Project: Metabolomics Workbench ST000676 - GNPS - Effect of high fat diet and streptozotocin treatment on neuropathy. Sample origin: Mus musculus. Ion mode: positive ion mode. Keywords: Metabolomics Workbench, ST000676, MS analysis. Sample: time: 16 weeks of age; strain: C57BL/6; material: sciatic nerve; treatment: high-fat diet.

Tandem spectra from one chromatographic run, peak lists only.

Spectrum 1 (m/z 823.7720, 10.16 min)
806.7241 : 7 | 606.5485 : 4 | 605.5425 : 3 | 580.5232 : 6 | 579.5222 : 9 | 578.5123 : 74 | 577.5088 : 75 | 576.5052 : 37 | 575.4985 : 7 | 552.4963 : 36 | 551.4917 : 46 | 550.4831 : 100 | 549.4774 : 96 | 548.4736 : 53 | 547.4683 : 10 | 526.4805 : 38 | 525.4770 : 57 | 524.4706 : 46 | 523.4632 : 27 | 522.4587 : 11 | 521.4532 : 5 | 264.2420 : 2

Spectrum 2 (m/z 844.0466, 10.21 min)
689.6660 : 11 | 659.6013 : 28 | 577.5152 : 17 | 575.5225 : 5 | 573.4995 : 12 | 561.4947 : 2 | 548.4709 : 2 | 547.4695 : 27 | 185.0773 : 9 | 184.0721 : 100 | 125.0054 : 6

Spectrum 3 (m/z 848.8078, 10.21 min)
846.0526 : 4 | 831.7336 : 30 | 813.7250 : 6 | 605.5381 : 3 | 603.5250 : 23 | 602.5222 : 14 | 601.5134 : 5 | 579.5244 : 6 | 578.5233 : 6 | 577.5093 : 73 | 576.5057 : 62 | 575.4952 : 100 | 574.4902 : 78 | 573.4869 : 24 | 553.5090 : 13 | 552.5054 : 13 | 551.4944 : 61 | 550.4908 : 56 | 549.4825 : 44 | 548.4742 : 24 | 547.4709 : 9 | 263.2355 : 3

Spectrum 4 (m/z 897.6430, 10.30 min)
894.9128 : 3 | 880.7452 : 27 | 624.5056 : 64 | 623.5012 : 31 | 601.5162 : 3 | 600.5046 : 3 | 599.5009 : 3 | 576.5059 : 3 | 552.5059 : 100 | 551.5021 : 73 | 314.2762 : 3 | 313.2729 : 6 | 312.2399 : 5 | 311.2365 : 10 | 294.2293 : 3 | 293.2270 : 5 | 239.2373 : 3

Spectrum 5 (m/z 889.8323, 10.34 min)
886.9448 : 4 | 872.7667 : 56 | 854.7684 : 5 | 618.5427 : 5 | 617.5410 : 5 | 616.5273 : 4 | 606.5399 : 4 | 605.5461 : 4 | 604.5283 : 53 | 603.5226 : 68 | 602.5170 : 50 | 601.5087 : 29 | 600.5086 : 12 | 594.5471 : 4 | 593.5396 : 4 | 592.5264 : 67 | 591.5238 : 88 | 590.5160 : 100 | 589.5090 : 83 | 588.5065 : 39 | 587.4996 : 5 | 59.0630 : 28

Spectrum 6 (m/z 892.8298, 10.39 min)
892.8210 : 100 | 857.7307 : 1 | 832.7731 : 1 | 832.7412 : 1 | 831.7559 : 1 | 827.6763 : 1 | 601.5170 : 1 | 589.5550 : 1 | 587.5280 : 1 | 578.5270 : 2 | 577.5178 : 2 | 576.5069 : 7 | 575.5129 : 3 | 575.4878 : 1 | 552.4946 : 2 | 551.5175 : 1 | 551.4952 : 1 | 550.5002 : 1 | 550.4687 : 1 | 549.4852 : 1 | 88.1134 : 12 | 59.0624 : 2

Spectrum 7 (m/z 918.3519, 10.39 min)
918.3523 : 100 | 614.8958 : 9 | 613.8912 : 90 | 612.8843 : 9 | 88.1129 : 8

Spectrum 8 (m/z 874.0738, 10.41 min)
871.9876 : 3 | 857.7568 : 24 | 839.7486 : 4 | 603.5319 : 26 | 601.5167 : 99 | 577.5164 : 85 | 576.5046 : 2 | 575.5010 : 100 | 573.4871 : 5 | 339.2887 : 2 | 313.2719 : 3 | 265.2513 : 3 | 263.2372 : 5 | 184.0723 : 3

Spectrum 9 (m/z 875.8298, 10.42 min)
872.9957 : 8 | 858.7598 : 55 | 840.7512 : 9 | 604.5336 : 39 | 603.5352 : 24 | 602.5195 : 99 | 601.5156 : 73 | 578.5186 : 83 | 577.5151 : 70 | 576.5037 : 100 | 575.4997 : 61 | 574.4907 : 8 | 573.4872 : 4 | 340.2931 : 3 | 339.2895 : 4 | 314.2770 : 3 | 313.2740 : 5 | 265.2523 : 6 | 264.2404 : 3 | 263.2368 : 11 | 245.2266 : 3 | 239.2365 : 3

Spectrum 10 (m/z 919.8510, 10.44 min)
919.8451 : 50 | 615.8964 : 39 | 614.8944 : 100 | 613.8896 : 51 | 612.8867 : 3 | 88.1130 : 8

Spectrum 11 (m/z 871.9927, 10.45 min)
854.7311 : 20 | 813.6406 : 8 | 687.6400 : 13 | 687.6163 : 13 | 686.5956 : 6 | 601.5251 : 16 | 600.5106 : 20 | 599.5046 : 13 | 598.5063 : 10 | 597.4919 : 10 | 589.5222 : 6 | 577.5203 : 11 | 576.4857 : 5 | 575.5300 : 7 | 575.4931 : 23 | 574.5135 : 8 | 574.4914 : 17 | 573.4867 : 26 | 549.5054 : 9 | 549.4690 : 5 | 185.0754 : 19 | 184.0728 : 100

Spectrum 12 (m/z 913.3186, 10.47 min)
913.3205 : 100 | 896.7792 : 3 | 895.7822 : 1 | 639.5400 : 1 | 626.5271 : 2 | 625.5191 : 2 | 615.5329 : 1 | 614.5195 : 2 | 613.8891 : 3 | 613.5262 : 2 | 612.8857 : 9 | 611.8766 : 13 | 610.8700 : 20 | 609.8659 : 24 | 608.8587 : 20 | 607.8494 : 2 | 604.5314 : 2 | 603.5206 : 1 | 599.4963 : 1 | 592.5358 : 5 | 591.5314 : 7 | 577.5124 : 1

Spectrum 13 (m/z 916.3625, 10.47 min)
614.8951 : 4 | 613.8900 : 36 | 612.8856 : 91 | 611.8785 : 100 | 610.8730 : 9

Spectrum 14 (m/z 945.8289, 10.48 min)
885.7794 : 3 | 844.6779 : 3 | 641.5073 : 3 | 89.1166 : 11 | 88.1129 : 100

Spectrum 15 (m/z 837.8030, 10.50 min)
820.7453 : 2 | 592.5397 : 7 | 591.5318 : 3 | 578.5217 : 41 | 577.5174 : 15 | 566.5215 : 11 | 565.5176 : 6 | 564.5064 : 100 | 563.5018 : 49 | 552.5043 : 27 | 551.5004 : 14 | 550.4911 : 16 | 549.4870 : 9 | 538.4899 : 35 | 537.4872 : 21

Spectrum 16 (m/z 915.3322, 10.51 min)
915.3312 : 94 | 898.7925 : 22 | 897.7927 : 21 | 630.5533 : 6 | 629.5500 : 10 | 627.5341 : 8 | 618.5494 : 42 | 617.5496 : 81 | 616.5363 : 52 | 615.5339 : 100 | 613.8902 : 7 | 612.8838 : 20 | 611.8775 : 31 | 610.8716 : 27 | 604.5398 : 5 | 603.5292 : 10 | 602.5169 : 42 | 601.5167 : 78 | 591.5375 : 4 | 590.5297 : 7 | 589.5168 : 15 | 587.5077 : 4

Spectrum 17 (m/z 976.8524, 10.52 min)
973.7079 : 5 | 959.7974 : 75 | 894.7481 : 13 | 679.5646 : 15 | 677.5453 : 60 | 675.5298 : 15 | 655.5660 : 13 | 653.5470 : 6 | 651.5359 : 13 | 649.5186 : 26 | 631.5635 : 100 | 629.5490 : 87 | 627.5353 : 7 | 603.5303 : 54 | 339.2816 : 10

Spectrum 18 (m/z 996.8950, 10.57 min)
996.9039 : 100 | 993.7342 : 2 | 937.8863 : 2 | 883.7529 : 1 | 856.7844 : 2 | 856.7525 : 1 | 824.7814 : 1 | 553.5089 : 1 | 138.0919 : 1 | 138.0770 : 1 | 88.1129 : 21

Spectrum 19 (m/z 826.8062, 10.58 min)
581.5464 : 3 | 553.5090 : 100 | 552.5059 : 90 | 551.5023 : 28 | 525.4744 : 3 | 524.4752 : 2

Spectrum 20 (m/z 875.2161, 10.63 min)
858.7679 : 3 | 857.7577 : 8 | 839.7604 : 3 | 690.6411 : 6 | 689.6456 : 12 | 603.5363 : 22 | 602.5317 : 9 | 602.5074 : 4 | 601.5153 : 83 | 579.5361 : 3 | 578.5241 : 11 | 577.5148 : 73 | 576.5110 : 15 | 575.5022 : 100 | 573.4850 : 2 | 265.2507 : 2 | 263.2417 : 2 | 184.0745 : 3

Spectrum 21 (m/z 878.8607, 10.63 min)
876.0020 : 6 | 861.7821 : 16 | 843.7677 : 2 | 607.5540 : 8 | 606.5528 : 7 | 605.5399 : 85 | 604.5367 : 82 | 603.5339 : 35 | 581.5397 : 21 | 580.5355 : 22 | 579.5233 : 97 | 578.5200 : 100 | 577.5151 : 66 | 576.5063 : 31 | 575.5012 : 10 | 266.2550 : 3 | 265.2520 : 4

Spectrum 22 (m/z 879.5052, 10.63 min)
862.7834 : 5 | 861.7791 : 3 | 607.5560 : 3 | 606.5445 : 38 | 605.5409 : 72 | 604.5383 : 45 | 603.5346 : 11 | 582.5439 : 5 | 581.5414 : 11 | 580.5287 : 53 | 579.5252 : 100 | 578.5215 : 76 | 577.5150 : 34 | 576.5071 : 11 | 575.5035 : 3

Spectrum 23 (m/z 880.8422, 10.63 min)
863.7952 : 9 | 609.5620 : 2 | 608.5617 : 3 | 607.5466 : 50 | 606.5453 : 69 | 605.5397 : 46 | 604.5358 : 20 | 603.5340 : 3 | 583.5416 : 6 | 582.5413 : 12 | 581.5309 : 62 | 580.5288 : 100 | 579.5231 : 83 | 578.5187 : 43 | 577.5053 : 18 | 576.5093 : 4

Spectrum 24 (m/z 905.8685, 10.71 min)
902.9358 : 4 | 888.8001 : 22 | 870.7911 : 3 | 632.5634 : 9 | 631.5596 : 6 | 608.5594 : 29 | 607.5563 : 37 | 606.5473 : 100 | 605.5415 : 95 | 604.5344 : 88 | 603.5276 : 60 | 602.5219 : 24 | 601.5169 : 6 | 579.5249 : 2 | 578.5185 : 7 | 577.5146 : 4

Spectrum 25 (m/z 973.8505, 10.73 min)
956.8511 : 4 | 872.7052 : 20 | 89.1170 : 9 | 88.1130 : 100

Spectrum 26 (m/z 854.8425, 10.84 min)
581.5414 : 100 | 580.5371 : 92 | 579.5313 : 26 | 553.5096 : 55 | 552.5052 : 54 | 551.5010 : 15

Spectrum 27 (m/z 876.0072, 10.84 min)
873.0004 : 2 | 858.7609 : 16 | 840.7369 : 2 | 690.6462 : 25 | 689.6539 : 3 | 604.5354 : 17 | 603.5350 : 12 | 602.5197 : 87 | 601.5129 : 40 | 578.5201 : 64 | 577.5173 : 37 | 576.5040 : 100 | 575.5013 : 48 | 265.2523 : 2 | 263.2342 : 3 | 184.0734 : 4

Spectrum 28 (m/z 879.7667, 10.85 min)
877.0074 : 4 | 862.7906 : 6 | 608.5627 : 3 | 606.5513 : 100 | 605.5476 : 70 | 580.5345 : 85 | 579.5313 : 65 | 578.5197 : 96 | 577.5162 : 76 | 552.5027 : 3 | 265.2520 : 3 | 239.2357 : 2

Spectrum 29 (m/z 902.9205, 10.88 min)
885.7877 : 9 | 629.5471 : 3 | 605.5475 : 20 | 604.5378 : 2 | 603.5323 : 100 | 602.5211 : 4 | 601.5173 : 22 | 577.5180 : 2

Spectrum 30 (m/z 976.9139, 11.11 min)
959.9253 : 6 | 940.6208 : 6 | 917.8313 : 11 | 913.5817 : 6 | 908.8047 : 8 | 899.5220 : 8 | 894.6841 : 100 | 878.7300 : 21 | 845.6815 : 11 | 608.5939 : 7 | 603.5408 : 7 | 88.1124 : 44 | 59.0633 : 10
